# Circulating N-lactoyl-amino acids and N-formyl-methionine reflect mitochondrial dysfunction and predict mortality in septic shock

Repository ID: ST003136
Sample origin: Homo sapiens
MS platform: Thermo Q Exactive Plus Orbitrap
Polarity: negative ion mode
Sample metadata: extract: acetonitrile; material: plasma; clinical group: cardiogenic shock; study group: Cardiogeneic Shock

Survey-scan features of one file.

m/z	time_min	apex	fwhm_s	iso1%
356.940	5.48	4.1e5	10	-
354.925	5.48	4.0e5	12	-
256.947	5.48	3.8e5	14	-
604.866	5.48	3.4e5	12	14
648.853	5.48	3.3e5	12	-
90.047	5.48	3.0e5	3	-
433.907	5.48	2.9e5	10	-
552.896	5.48	2.8e5	8	-
746.852	5.48	2.4e5	7	-
436.906	5.48	2.1e5	10	-
650.853	5.48	2.0e5	10	-
842.829	5.48	1.5e5	7	-
171.006	5.48	1.2e5	14	-
453.906	5.48	1.2e5	10	-
134.944	5.48	1.1e5	13	-
531.883	5.48	1.0e5	9	-
534.884	5.48	9.2e4	7	-
314.931	5.48	8.3e4	12	-
844.828	5.48	7.9e4	7	-
335.930	5.50	7.1e5	12	-
454.919	5.50	3.9e5	9	-
187.109	5.50	3.9e5	6	-
338.929	5.50	3.0e5	12	-
140.979	5.50	2.1e5	13	-
253.093	5.50	1.9e5	8	-
882.766	5.50	1.7e5	10	-
285.086	5.50	1.6e5	5	-
240.952	5.50	1.4e5	12	-
139.000	5.50	1.2e5	14	-
391.896	5.50	1.1e5	10	-
230.043	5.50	1.0e5	10	-
201.017	5.50	1.0e5	13	-
690.809	5.50	9.5e4	9	-
199.038	5.50	7.7e4	13	-
630.902	5.50	5.7e4	6	-
173.053	5.52	1.0e6	6	-
277.134	5.52	9.7e5	7	-
283.995	5.52	9.5e5	6	-
342.971	5.52	9.4e5	6	-
479.949	5.52	9.3e5	6	16
414.008	5.52	8.6e5	5	-
156.926	5.52	8.5e5	7	-
157.000	5.52	8.1e5	13	14
440.948	5.52	7.4e5	6	-
191.007	5.52	5.1e5	6	-
141.974	5.52	4.8e5	13	-
678.912	5.52	4.5e5	6	-
170.033	5.52	4.2e5	6	-
612.973	5.52	3.4e5	5	-
538.925	5.52	3.4e5	6	-
170.043	5.52	3.2e5	5	-
147.017	5.52	3.2e5	5	-
175.012	5.52	3.1e5	6	-
274.124	5.52	3.0e5	6	-
268.104	5.52	3.0e5	10	-
260.065	5.52	3.0e5	6	-
339.961	5.52	2.9e5	6	-
383.968	5.52	2.9e5	5	-
718.848	5.52	2.5e5	6	-
237.953	5.52	2.4e5	12	-
144.067	5.52	2.2e5	15	-
437.938	5.52	1.8e5	5	-
187.997	5.52	1.8e5	3	-
776.890	5.52	1.3e5	5	-
285.993	5.52	1.2e5	5	-
115.984	5.52	1.2e5	17	-
369.008	5.52	1.1e5	7	-
144.007	5.52	1.0e5	8	-
257.055	5.52	1.0e5	7	-
340.927	5.52	8.6e4	9	-
92.037	5.52	7.7e4	9	-
130.931	5.52	7.1e4	19	-
435.905	5.52	7.0e4	9	-
172.012	5.54	7.4e5	6	-
319.041	5.54	7.3e5	5	-
157.058	5.54	7.2e5	8	-
514.995	5.54	7.2e5	5	-
326.940	5.54	3.5e5	5	-
92.048	5.54	3.4e5	5	-
244.994	5.54	3.0e5	5	-
157.018	5.54	2.9e5	8	-
132.947	5.54	2.9e5	14	-
577.925	5.54	2.9e5	6	-
219.038	5.54	2.4e5	5	-
419.016	5.54	2.3e5	5	-
169.002	5.54	2.3e5	5	-
424.917	5.54	2.3e5	6	-
156.960	5.54	2.1e5	10	-
620.871	5.54	2.0e5	5	-
484.938	5.54	1.9e5	6	-
190.025	5.54	1.9e5	5	-
442.946	5.54	1.8e5	6	-
582.914	5.54	1.8e5	5	-
298.091	5.54	1.8e5	5	-
119.045	5.54	1.7e5	5	-
344.969	5.54	1.7e5	5	-
370.078	5.54	1.5e5	5	-
816.825	5.54	1.4e5	6	-
276.131	5.54	1.2e5	8	-
375.009	5.54	1.1e5	8	-
258.964	5.54	1.1e5	10	-
141.955	5.54	8.9e4	14	-
313.936	5.54	8.7e4	10	-
222.048	5.54	8.6e4	7	-
265.043	5.54	8.4e4	7	-
159.030	5.54	7.4e4	12	-
214.109	5.54	7.3e4	6	-
159.056	5.54	6.5e4	7	-
257.066	5.56	7.6e5	5	-
452.902	5.56	6.7e5	13	-
168.018	5.56	6.1e5	6	-
521.970	5.56	5.7e5	5	-
156.980	5.56	4.5e5	16	-
363.972	5.56	4.4e5	5	-
263.095	5.56	4.3e5	5	-
265.995	5.56	4.1e5	6	-
156.968	5.56	4.0e5	10	-
157.003	5.56	3.6e5	15	-
456.030	5.56	2.9e5	5	-
157.011	5.56	2.8e5	10	-
157.020	5.56	2.7e5	13	-
364.032	5.56	2.5e5	6	-
156.964	5.56	2.4e5	14	-
230.019	5.56	2.2e5	6	-
157.005	5.56	2.0e5	12	-
358.053	5.56	1.9e5	5	-
337.928	5.56	1.7e5	10	-
462.009	5.56	1.5e5	6	-
157.009	5.56	1.4e5	13	-
126.017	5.56	1.2e5	10	-
510.885	5.56	8.7e4	10	-
258.945	5.56	7.0e4	14	-
113.000	5.56	6.6e4	9	-
883.765	5.56	5.4e4	7	-
396.876	5.56	5.2e4	9	-
490.857	5.58	6.6e5	14	-
112.052	5.58	4.6e5	57	-
214.956	5.58	2.3e5	14	-
310.126	5.58	2.3e5	6	-
316.146	5.58	1.8e5	6	-
214.023	5.58	1.3e5	5	-
145.062	5.58	7.9e4	9	-
157.055	5.60	6.7e5	6	-
311.098	5.60	3.5e5	5	-
116.978	5.60	2.8e5	17	-
350.869	5.60	2.6e5	8	-
150.023	5.60	1.4e5	8	-
644.800	5.60	1.3e5	13	-
296.882	5.60	1.2e5	10	-
492.837	5.60	1.0e5	6	-
125.024	5.60	8.3e4	8	-
179.038	5.62	1.1e6	5	-
252.893	5.62	4.5e5	9	-
271.070	5.62	3.6e5	5	-
238.093	5.62	3.2e5	6	-
286.060	5.62	2.9e5	6	-
265.075	5.62	2.2e5	5	-
221.031	5.62	2.1e5	5	-
244.113	5.62	1.9e5	10	-
267.091	5.62	1.8e5	6	-
214.960	5.62	1.5e5	5	-
394.859	5.62	1.4e5	9	-
97.965	5.62	1.0e5	16	-
124.040	5.62	9.3e4	8	-
254.891	5.62	7.2e4	17	-
209.067	5.62	6.4e4	7	-
546.824	5.62	6.1e4	5	-
103.022	5.62	5.7e4	7	-
113.036	5.62	5.2e4	6	-
110.036	5.62	4.9e4	7	-
628.768	5.62	4.6e4	5	-
133.051	5.62	4.0e4	7	-
105.019	5.64	6.7e5	6	-
155.046	5.64	6.3e5	7	-
149.046	5.64	5.5e5	8	-
129.019	5.64	5.4e5	9	-
211.075	5.64	1.4e5	8	-
292.081	5.64	1.4e5	5	-
252.156	5.64	1.3e5	3	-
157.123	5.64	1.1e5	9	-
227.104	5.64	8.6e4	7	-
159.066	5.64	8.3e4	6	-
270.130	5.64	5.1e4	6	-
192.958	5.64	5.0e4	6	-
203.104	5.66	9.3e5	5	-
156.007	5.66	7.7e5	6	-
218.007	5.66	6.5e5	6	-
327.153	5.66	5.9e5	6	-
94.981	5.66	5.4e5	5	-
174.017	5.66	4.5e5	5	-
116.960	5.66	4.5e5	8	-
212.160	5.66	4.1e5	5	-
193.035	5.66	3.9e5	6	-
296.978	5.66	2.8e5	5	-
416.073	5.66	2.4e5	5	-
303.131	5.66	2.1e5	5	-
196.926	5.66	2.1e5	9	-
155.012	5.66	2.0e5	5	-
336.914	5.66	1.7e5	5	-
253.984	5.66	1.7e5	5	-
